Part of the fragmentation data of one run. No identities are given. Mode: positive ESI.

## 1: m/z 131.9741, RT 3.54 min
122.0194 : 999; 99.0036 : 710; 61.0113 : 465; 97.0080 : 334; 78.9975 : 150; 60.9871 : 145; 90.9036 : 77; 68.0501 : 52; 80.9931 : 47; 84.0813 : 42; 72.9377 : 37; 104.0089 : 27; 86.0606 : 26; 86.0881 : 26

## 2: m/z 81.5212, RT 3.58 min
56.9654 : 999; 79.0548 : 256; 67.5105 : 250; 58.5053 : 98; 62.2716 : 53; 67.3773 : 51; 66.5718 : 46; 52.2361 : 45; 61.1325 : 43; 62.3279 : 42; 50.4828 : 40

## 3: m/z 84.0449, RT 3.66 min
84.0449 : 999; 56.0501 : 245; 67.0548 : 12; 55.0548 : 5; 56.9654 : 5

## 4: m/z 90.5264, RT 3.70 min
56.9655 : 999; 79.0184 : 115; 72.9377 : 81; 70.0132 : 32

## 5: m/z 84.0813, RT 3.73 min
84.0813 : 999; 56.0501 : 977; 67.0548 : 55; 67.0297 : 21

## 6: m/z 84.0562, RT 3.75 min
84.0561 : 999; 56.0501 : 397; 67.0548 : 14

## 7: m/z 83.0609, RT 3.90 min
83.0609 : 999; 55.0548 : 190; 56.0501 : 101; 56.9655 : 13; 68.0503 : 13

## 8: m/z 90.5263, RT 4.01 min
56.9655 : 999; 79.0184 : 108; 72.9377 : 51; 70.0133 : 29

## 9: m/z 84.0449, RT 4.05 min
84.0450 : 999; 56.0502 : 207

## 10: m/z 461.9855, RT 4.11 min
264.0210 : 999; 98.9757 : 968; 188.0052 : 912; 56.9654 : 872; 246.0105 : 501; 116.9862 : 359; 134.9787 : 358; 206.0157 : 342; 237.9875 : 291; 230.0160 : 220; 279.9981 : 209; 155.9789 : 185; 173.9895 : 142; 219.9776 : 130

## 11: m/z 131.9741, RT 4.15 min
122.0194 : 999; 99.0036 : 757; 61.0113 : 414; 97.0080 : 352; 60.9871 : 172; 78.9976 : 168; 68.0501 : 89; 80.9932 : 87; 90.9036 : 83; 104.0090 : 29; 78.0343 : 28; 72.9377 : 25; 86.0606 : 23

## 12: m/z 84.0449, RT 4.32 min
84.0449 : 999; 56.0501 : 216; 67.0548 : 6; 53.0029 : 6

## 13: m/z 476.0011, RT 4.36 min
278.0366 : 999; 98.9756 : 843; 56.9654 : 797; 260.0260 : 726; 202.0206 : 579; 116.9862 : 278; 185.9893 : 246; 88.9373 : 172; 244.0314 : 170; 97.9678 : 154; 220.0312 : 151; 252.0028 : 115; 396.0534 : 106; 203.9999 : 103

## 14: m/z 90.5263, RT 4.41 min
56.9655 : 999; 79.0184 : 104; 70.0132 : 51; 72.9377 : 34

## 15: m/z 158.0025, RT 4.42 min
97.0080 : 999; 125.0026 : 794; 111.9686 : 407; 78.9976 : 274; 106.9922 : 270; 70.9424 : 210; 54.9475 : 198; 129.9789 : 185; 88.9528 : 85; 70.0657 : 56; 113.0599 : 47; 112.0759 : 44; 60.9871 : 41; 53.9397 : 41

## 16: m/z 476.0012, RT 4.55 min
278.0367 : 999; 56.9655 : 933; 98.9757 : 866; 260.0260 : 650; 202.0208 : 547; 116.9861 : 356; 185.9895 : 291; 244.0313 : 199; 396.0547 : 164; 234.0020 : 159; 220.0313 : 147; 88.9373 : 138; 252.0033 : 131; 97.9679 : 127

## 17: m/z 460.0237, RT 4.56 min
262.0591 : 999; 218.0278 : 705; 204.0538 : 578; 380.0810 : 367; 186.0433 : 307; 140.0555 : 161; 236.0258 : 146; 131.0190 : 131; 119.0191 : 130; 244.0487 : 127; 101.0087 : 125; 217.0377 : 100; 220.0488 : 100; 158.0662 : 97

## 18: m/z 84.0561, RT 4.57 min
84.0561 : 999; 56.0501 : 399; 67.0549 : 10

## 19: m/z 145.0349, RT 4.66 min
122.0194 : 999; 97.0080 : 357; 93.0370 : 211; 78.9976 : 166; 75.0266 : 141; 60.9871 : 108; 121.9663 : 47; 62.9297 : 44; 99.0444 : 42; 99.0036 : 28; 104.0089 : 27; 85.0289 : 26

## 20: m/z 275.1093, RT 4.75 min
174.9913 : 999; 193.0019 : 619; 56.9654 : 543; 275.1097 : 531; 128.9860 : 425; 110.9756 : 370; 146.9963 : 176; 156.9807 : 165

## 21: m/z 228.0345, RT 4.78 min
187.0087 : 999; 105.0036 : 753; 205.0191 : 548; 86.9932 : 406; 68.9827 : 203; 223.0027 : 172; 97.0080 : 157; 159.0138 : 156; 131.0189 : 151; 123.0139 : 125; 176.9973 : 119; 204.9921 : 96; 117.0034 : 92; 177.0242 : 88

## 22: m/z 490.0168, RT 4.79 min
274.0416 : 999; 56.9654 : 977; 292.0521 : 962; 98.9757 : 531; 216.0363 : 479; 200.0050 : 355; 258.0468 : 233; 116.9860 : 226; 118.9474 : 223; 84.9602 : 133; 234.0470 : 124; 181.9944 : 124; 97.9678 : 114; 266.0188 : 114

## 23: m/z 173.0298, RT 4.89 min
122.0194 : 999; 150.0141 : 887; 99.0037 : 534; 132.0036 : 206; 97.0080 : 140; 90.9037 : 101; 78.9975 : 92; 60.9871 : 78; 80.9932 : 66; 149.9403 : 62; 98.9757 : 52; 104.0089 : 46; 116.9861 : 35; 56.9654 : 27

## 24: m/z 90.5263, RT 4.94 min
56.9654 : 999; 58.5053 : 233; 67.5105 : 197; 79.0185 : 99; 70.0132 : 66; 76.5157 : 48

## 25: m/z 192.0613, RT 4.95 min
128.0194 : 999; 100.0247 : 416; 98.9757 : 371; 105.0036 : 350; 86.9932 : 271; 56.9654 : 182; 146.0298 : 179; 158.9964 : 177; 116.9861 : 171; 128.0232 : 170; 169.0345 : 144; 68.9828 : 144; 123.9645 : 141; 119.0178 : 123

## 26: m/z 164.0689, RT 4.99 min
100.0247 : 999; 118.0351 : 330; 143.0188 : 247; 119.0191 : 170; 56.9654 : 167; 132.0074 : 152; 161.0294 : 131; 82.0143 : 125; 101.0087 : 120; 155.0188 : 78; 82.9967 : 77; 118.0100 : 68; 109.0048 : 60; 61.0113 : 55

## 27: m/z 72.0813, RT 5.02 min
72.0814 : 999; 55.0549 : 481; 57.0580 : 186; 53.0392 : 13; 56.0501 : 11

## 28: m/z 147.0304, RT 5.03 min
124.0150 : 999; 97.0080 : 213; 55.0548 : 148; 56.0582 : 147; 60.9871 : 141; 78.9976 : 124; 142.0253 : 106; 61.0113 : 91; 83.0690 : 89; 119.0525 : 61; 99.0637 : 60; 123.9645 : 60; 88.0301 : 59; 65.0062 : 58

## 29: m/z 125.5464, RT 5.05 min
84.9602 : 999; 88.0115 : 249; 56.9654 : 217; 102.9705 : 215; 100.0247 : 199; 87.0268 : 192; 114.0388 : 101; 120.9806 : 84; 77.0296 : 73; 118.0351 : 60; 79.0063 : 52; 55.0549 : 46; 82.0116 : 37; 82.0055 : 28

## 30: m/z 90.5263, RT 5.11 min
56.9655 : 999; 67.5105 : 229; 79.0184 : 194; 58.5052 : 183; 70.0131 : 100; 56.8768 : 24; 73.6079 : 22

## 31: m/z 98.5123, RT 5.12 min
87.0045 : 999; 77.9993 : 388; 72.9377 : 353; 90.9480 : 146; 57.0454 : 51; 70.0657 : 45; 56.0501 : 40; 96.0098 : 37; 56.9654 : 29; 55.0549 : 28; 55.9350 : 26; 79.0547 : 26

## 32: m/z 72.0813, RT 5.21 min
72.0813 : 999; 55.0549 : 495; 57.0580 : 193; 56.0501 : 14; 53.0392 : 13

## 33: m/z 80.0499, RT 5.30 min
80.0500 : 999; 53.0029 : 520; 67.9899 : 134; 78.2734 : 47; 67.7480 : 47; 52.3816 : 44

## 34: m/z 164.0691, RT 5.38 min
122.0194 : 999; 100.0247 : 167; 97.0080 : 152; 78.9975 : 84; 60.9871 : 64; 118.0350 : 57; 99.0036 : 39; 145.0351 : 26; 104.0088 : 25; 82.0142 : 21

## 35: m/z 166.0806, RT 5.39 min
121.0843 : 999; 84.9602 : 525; 104.0579 : 221; 120.0809 : 142; 103.0545 : 42; 94.0736 : 39; 56.9655 : 34; 102.9706 : 26; 80.0581 : 21

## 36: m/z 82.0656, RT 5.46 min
53.0028 : 999; 71.0298 : 319; 67.9899 : 185; 53.9981 : 184; 82.0656 : 140; 62.0245 : 97; 68.9522 : 46

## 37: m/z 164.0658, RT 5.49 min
122.0193 : 999; 100.0246 : 358; 97.0079 : 161; 118.0350 : 115; 78.9975 : 83; 60.9871 : 61; 82.0142 : 50; 99.0036 : 41; 123.0405 : 26; 104.0090 : 23; 145.0351 : 20

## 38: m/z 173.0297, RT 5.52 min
122.0193 : 999; 150.0141 : 806; 99.0036 : 475; 132.0036 : 182; 97.0079 : 146; 90.9036 : 114; 78.9975 : 92; 149.9402 : 74; 60.9871 : 66; 80.9931 : 58; 104.0089 : 44; 173.0301 : 25; 131.9297 : 22; 56.9654 : 21

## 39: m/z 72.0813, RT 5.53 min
72.0813 : 999; 55.0549 : 471; 57.0579 : 188; 56.0501 : 14; 53.0392 : 10

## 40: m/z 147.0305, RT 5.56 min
124.0149 : 999; 97.0079 : 187; 142.0254 : 111; 78.9975 : 110; 123.9644 : 94; 56.0582 : 84; 60.9871 : 77; 64.9279 : 70; 122.0192 : 54; 147.0307 : 53; 55.0548 : 51; 61.0113 : 41; 102.0456 : 36; 65.0062 : 32

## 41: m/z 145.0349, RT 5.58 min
122.0193 : 999; 97.0079 : 304; 78.9975 : 190; 60.9871 : 171; 121.9662 : 59; 93.0370 : 59; 62.9297 : 47; 75.0266 : 44; 145.0350 : 34; 99.0036 : 31; 104.0090 : 22

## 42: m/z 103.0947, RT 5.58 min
60.0450 : 999; 100.0247 : 353; 61.0402 : 338; 80.0349 : 283; 58.9614 : 252; 71.0296 : 146; 56.9654 : 114; 82.0143 : 107; 86.0322 : 73; 80.0163 : 71; 54.0062 : 35; 59.9616 : 29; 83.9975 : 23; 62.0243 : 22

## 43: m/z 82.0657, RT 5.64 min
71.0297 : 999; 53.0028 : 829; 62.0245 : 210; 82.0656 : 171; 53.9981 : 107; 52.0188 : 68; 78.0092 : 60

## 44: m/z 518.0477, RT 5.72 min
56.9654 : 999; 302.0729 : 700; 244.0677 : 438; 320.0836 : 335; 98.9757 : 314; 116.9861 : 132; 84.9602 : 129; 262.0782 : 124; 118.9476 : 113; 88.9373 : 111; 286.0781 : 94; 228.0363 : 79; 102.9528 : 61; 198.0800 : 49

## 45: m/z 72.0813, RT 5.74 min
72.0813 : 999; 55.0548 : 461; 57.0579 : 162; 56.0501 : 15; 53.0392 : 13

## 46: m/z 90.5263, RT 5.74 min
56.9654 : 999; 79.0183 : 155; 50.9158 : 38; 61.9190 : 36

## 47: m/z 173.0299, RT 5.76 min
122.0194 : 999; 150.0142 : 862; 99.0036 : 440; 132.0036 : 194; 80.9932 : 125; 97.0080 : 104; 60.9871 : 97; 78.9976 : 94; 90.9037 : 78; 104.0089 : 74; 149.9403 : 44; 131.9299 : 23

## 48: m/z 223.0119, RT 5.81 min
176.9805 : 999; 146.0600 : 440; 199.9964 : 304; 133.0522 : 142; 194.9911 : 142; 158.9700 : 90; 174.9849 : 77; 118.0653 : 76; 190.0320 : 68; 171.0552 : 64; 172.0630 : 55; 189.0241 : 50; 71.9908 : 30; 181.9857 : 29

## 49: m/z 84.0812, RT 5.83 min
56.0501 : 999; 53.0028 : 216; 84.0813 : 161; 81.0908 : 99

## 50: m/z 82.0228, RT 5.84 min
71.0297 : 999; 62.0245 : 273; 53.0029 : 175; 80.0583 : 90; 61.8919 : 79; 80.0349 : 65; 68.0028 : 62; 63.0349 : 57

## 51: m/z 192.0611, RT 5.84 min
128.0193 : 999; 100.0247 : 455; 105.0035 : 328; 86.9932 : 305; 68.9827 : 162; 146.0296 : 160; 123.9645 : 127; 82.0142 : 101; 110.0089 : 97; 169.0345 : 95; 118.0351 : 84; 133.0648 : 62; 99.0037 : 56; 64.9279 : 44

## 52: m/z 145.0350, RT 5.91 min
122.0194 : 999; 60.9871 : 244; 78.9975 : 169; 97.0079 : 148; 121.9662 : 54; 62.9296 : 49; 104.0089 : 39; 75.0266 : 33; 93.0370 : 31; 80.9932 : 31; 99.0036 : 26

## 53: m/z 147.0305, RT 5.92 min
124.0150 : 999; 97.0080 : 199; 142.0253 : 122; 78.9976 : 116; 60.9871 : 110; 123.9645 : 78; 64.9278 : 74; 91.0546 : 66; 122.0192 : 54; 56.0582 : 50; 147.0306 : 49; 119.0493 : 34; 61.0113 : 34; 55.0549 : 34

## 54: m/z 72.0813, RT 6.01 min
72.0813 : 999; 55.0549 : 460; 57.0579 : 182; 53.0392 : 12; 56.0501 : 12

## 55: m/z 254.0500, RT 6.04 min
163.0450 : 999; 145.0344 : 966; 231.0347 : 570; 119.0190 : 384; 58.9984 : 315; 77.0089 : 164; 137.0292 : 80; 249.0451 : 75; 168.0504 : 74; 84.9602 : 66; 181.0554 : 52; 101.0087 : 48; 213.0239 : 47; 186.0610 : 40

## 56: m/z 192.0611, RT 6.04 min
128.0193 : 999; 100.0247 : 362; 105.0036 : 285; 86.9932 : 277; 68.9827 : 182; 146.0299 : 159; 110.0089 : 127; 82.0143 : 115; 146.0600 : 85; 118.0351 : 77; 123.9645 : 70; 169.0346 : 65; 86.0065 : 53; 151.0353 : 42

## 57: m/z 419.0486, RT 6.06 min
56.9654 : 999; 161.0120 : 586; 98.9757 : 579; 203.0225 : 550; 116.9861 : 435; 247.0122 : 410; 143.0014 : 305; 134.9964 : 245; 179.0224 : 195; 221.0330 : 152; 149.0231 : 107; 229.0017 : 87; 185.0120 : 67; 71.0861 : 63

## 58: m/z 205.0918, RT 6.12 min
189.0738 : 999; 147.0633 : 712; 119.0686 : 664; 118.0653 : 272; 145.0840 : 226; 146.0599 : 196; 144.0763 : 178; 133.0841 : 132; 116.0578 : 99; 171.0633 : 98; 160.0949 : 91; 143.0683 : 77; 131.0685 : 75; 92.0579 : 53

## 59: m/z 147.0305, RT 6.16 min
124.0150 : 999; 119.0686 : 227; 97.0080 : 209; 78.9976 : 145; 60.9871 : 102; 142.0255 : 98; 92.0580 : 74; 123.9644 : 64; 147.0307 : 60; 64.9279 : 58; 122.0193 : 50; 56.0582 : 48; 118.0608 : 47; 91.0546 : 44

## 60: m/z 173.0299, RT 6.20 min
122.0194 : 999; 150.0141 : 887; 99.0036 : 449; 132.0036 : 181; 80.9932 : 113; 60.9871 : 101; 78.9976 : 94; 97.0080 : 88; 90.9037 : 66; 104.0089 : 65; 149.9401 : 33; 173.0299 : 31; 131.9297 : 20

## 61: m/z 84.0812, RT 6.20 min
56.0501 : 999; 84.0813 : 165; 53.0029 : 36; 80.0485 : 25

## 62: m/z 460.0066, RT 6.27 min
98.9757 : 999; 116.9861 : 441; 56.9654 : 228; 332.9614 : 226; 262.0417 : 163; 158.9964 : 142; 134.9965 : 110; 177.0069 : 87; 228.0363 : 63; 244.0311 : 48; 253.0048 : 37; 174.9735 : 34; 314.9508 : 33; 350.9726 : 32

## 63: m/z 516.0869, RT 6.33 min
292.0882 : 999; 260.1162 : 879; 242.1057 : 688; 300.1111 : 662; 274.0904 : 550; 196.1181 : 549; 436.1431 : 442; 194.1024 : 382; 240.1026 : 357; 318.1217 : 264; 180.0869 : 258; 312.1110 : 214; 274.0780 : 191; 276.1109 : 186

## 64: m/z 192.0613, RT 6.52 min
128.0193 : 999; 100.0247 : 425; 105.0035 : 361; 86.9932 : 297; 68.9827 : 160; 146.0296 : 151; 82.0143 : 151; 110.0089 : 117; 118.0350 : 115; 123.9647 : 81; 169.0345 : 61; 123.0141 : 38; 151.0352 : 37; 81.9455 : 26

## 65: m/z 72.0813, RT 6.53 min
72.0814 : 999; 55.0549 : 415; 57.0580 : 183; 56.0502 : 13; 53.0392 : 12

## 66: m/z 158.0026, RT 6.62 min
97.0080 : 999; 125.0026 : 837; 78.9976 : 374; 106.9922 : 328; 56.9655 : 66; 60.9871 : 56; 63.0027 : 50; 112.0759 : 46; 70.0657 : 35; 67.0548 : 35; 148.0186 : 32; 120.0237 : 30; 130.0079 : 21; 95.0860 : 20

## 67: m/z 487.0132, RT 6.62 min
130.0652 : 999; 98.9757 : 360; 116.9861 : 161; 342.9726 : 154; 56.9654 : 129; 97.9375 : 75; 332.9616 : 69; 158.9964 : 48; 103.0545 : 42; 134.9964 : 41; 289.0491 : 35; 231.0438 : 34; 305.0262 : 34; 213.0335 : 31

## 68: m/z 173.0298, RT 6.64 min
122.0194 : 999; 150.0142 : 808; 99.0036 : 441; 173.0294 : 208; 133.0522 : 187; 132.0036 : 160; 80.9932 : 113; 60.9871 : 95; 78.9976 : 93; 97.0079 : 89; 129.0573 : 71; 104.0089 : 70; 146.0599 : 46; 118.0653 : 36

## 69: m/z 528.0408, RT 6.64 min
130.0652 : 999; 98.9757 : 444; 342.9724 : 224; 116.9861 : 190; 56.9654 : 160; 332.9616 : 95; 97.9375 : 79; 305.0262 : 55; 134.9965 : 51; 231.0439 : 42; 158.9963 : 42; 289.0489 : 39; 316.9848 : 37; 324.9617 : 35

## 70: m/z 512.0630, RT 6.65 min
130.0652 : 999; 119.0191 : 121; 143.0188 : 111; 101.0087 : 89; 158.9960 : 81; 161.0294 : 64; 316.9841 : 63; 116.9857 : 53; 134.9960 : 52; 230.0657 : 38; 282.9965 : 31; 221.0503 : 29; 155.0186 : 28; 188.0555 : 27

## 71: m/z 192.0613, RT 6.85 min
128.0193 : 999; 100.0247 : 414; 105.0035 : 324; 86.9932 : 238; 68.9827 : 174; 146.0297 : 150; 110.0089 : 113; 82.0142 : 105; 118.0351 : 100; 151.0351 : 81; 123.9645 : 73; 117.9663 : 48; 169.0345 : 39; 68.9527 : 24

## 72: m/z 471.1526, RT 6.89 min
98.9758 : 999; 323.1161 : 508; 116.9861 : 429; 425.1481 : 360; 56.9654 : 350; 305.1055 : 289; 365.1266 : 150; 263.0952 : 145; 299.0436 : 109; 134.9964 : 105; 281.0330 : 104; 158.9963 : 99; 216.9159 : 97; 128.9861 : 97

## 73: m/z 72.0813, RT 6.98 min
72.0814 : 999; 55.0549 : 420; 57.0580 : 159; 56.0502 : 12; 53.0393 : 10

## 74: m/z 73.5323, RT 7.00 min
55.0549 : 999; 56.0582 : 164; 58.0421 : 62; 56.0501 : 62; 59.1035 : 62; 57.0341 : 56; 59.4474 : 55; 50.7615 : 51; 68.0053 : 51; 64.9081 : 51; 67.1922 : 49

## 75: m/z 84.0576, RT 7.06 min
84.0561 : 999; 56.0501 : 452; 67.0297 : 26

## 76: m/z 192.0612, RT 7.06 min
128.0193 : 999; 100.0247 : 479; 86.9931 : 361; 105.0035 : 352; 68.9827 : 211; 146.0298 : 198; 82.0143 : 159; 118.0350 : 141; 110.0089 : 110; 56.9654 : 79; 151.0352 : 67; 123.9644 : 60; 70.9810 : 51; 165.0069 : 46

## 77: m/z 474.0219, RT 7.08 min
98.9757 : 999; 116.9861 : 417; 56.9654 : 246; 276.0573 : 226; 332.9618 : 184; 134.9964 : 109; 158.9964 : 97; 177.0070 : 64; 258.0464 : 56; 242.0524 : 53; 294.0672 : 28; 314.9509 : 27; 140.0018 : 25; 110.9754 : 22

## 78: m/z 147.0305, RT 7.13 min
124.0150 : 999; 97.0079 : 198; 78.9975 : 111; 132.0444 : 105; 60.9871 : 103; 142.0253 : 97; 123.9645 : 85; 64.9278 : 73; 147.0307 : 72; 56.0582 : 65; 104.0497 : 50; 122.0194 : 48; 91.0546 : 41; 99.0036 : 37

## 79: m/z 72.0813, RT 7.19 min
72.0814 : 999; 55.0549 : 396; 57.0580 : 163; 56.0501 : 14; 53.0392 : 10

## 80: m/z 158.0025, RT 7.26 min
97.0080 : 999; 125.0026 : 832; 78.9975 : 358; 106.9921 : 263; 60.9871 : 58; 70.0657 : 58; 148.0184 : 46; 63.0028 : 45; 56.9654 : 44; 112.0759 : 39; 120.0238 : 35; 158.0028 : 30; 95.0861 : 25; 98.9757 : 25

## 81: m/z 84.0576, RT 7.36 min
84.0561 : 999; 56.0501 : 506; 50.0678 : 19

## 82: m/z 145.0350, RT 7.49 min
122.0194 : 999; 78.9976 : 199; 60.9871 : 198; 97.0080 : 163; 121.9663 : 122; 62.9297 : 111; 104.0089 : 37; 145.0352 : 31; 75.0266 : 30; 99.0036 : 29; 93.0371 : 27

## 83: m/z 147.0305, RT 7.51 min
124.0150 : 999; 97.0080 : 217; 64.9278 : 151; 123.9644 : 126; 78.9976 : 124; 142.0254 : 104; 60.9871 : 85; 147.0308 : 64; 91.0546 : 58; 122.0194 : 52; 56.0582 : 47; 105.0701 : 38; 119.0857 : 33; 55.0548 : 30

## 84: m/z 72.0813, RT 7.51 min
72.0813 : 999; 55.0549 : 404; 57.0579 : 149; 56.0501 : 12; 53.0392 : 11

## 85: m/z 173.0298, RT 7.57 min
122.0193 : 999; 150.0141 : 939; 99.0036 : 485; 132.0036 : 220; 60.9871 : 115; 80.9932 : 114; 78.9975 : 87; 97.0080 : 84; 104.0089 : 72; 90.9036 : 49; 173.0300 : 37; 145.0351 : 34; 149.9404 : 27

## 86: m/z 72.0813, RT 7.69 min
72.0813 : 999; 55.0549 : 417; 57.0580 : 162; 53.0392 : 13; 56.0501 : 10

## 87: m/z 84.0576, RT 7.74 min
84.0561 : 999; 56.0501 : 522; 70.9349 : 19; 71.9143 : 19; 50.9145 : 18; 67.0998 : 17

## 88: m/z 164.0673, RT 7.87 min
100.0247 : 999; 105.0371 : 360; 118.0351 : 326; 82.0143 : 166; 123.0404 : 95; 62.9905 : 75; 77.0061 : 71; 71.9908 : 57; 141.0508 : 33

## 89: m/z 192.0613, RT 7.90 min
128.0193 : 999; 100.0247 : 393; 86.9932 : 341; 105.0035 : 322; 68.9827 : 230; 146.0296 : 168; 82.0142 : 151; 146.0598 : 123; 110.0089 : 101; 118.0350 : 88; 177.0419 : 87; 151.0352 : 74; 123.9643 : 47; 169.0344 : 37

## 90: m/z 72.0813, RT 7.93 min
72.0813 : 999; 55.0549 : 418; 57.0579 : 166; 53.0392 : 12; 56.0502 : 12

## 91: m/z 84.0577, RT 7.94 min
84.0561 : 999; 56.0501 : 613; 57.9200 : 20; 50.0729 : 18

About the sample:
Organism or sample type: Arabidopsis thaliana
MS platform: Q Exactive
Preparation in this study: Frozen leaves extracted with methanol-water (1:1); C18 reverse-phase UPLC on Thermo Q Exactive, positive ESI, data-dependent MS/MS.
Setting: far-red enriched light
Extract: methanol-water (1:1)
Treatment: wounding
Time: 6 h after wounding
Method: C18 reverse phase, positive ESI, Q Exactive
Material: leaves
Genotype: sulfotransferase 2a mutant
Study: Athaliana WT mutant 0-6h positive mode
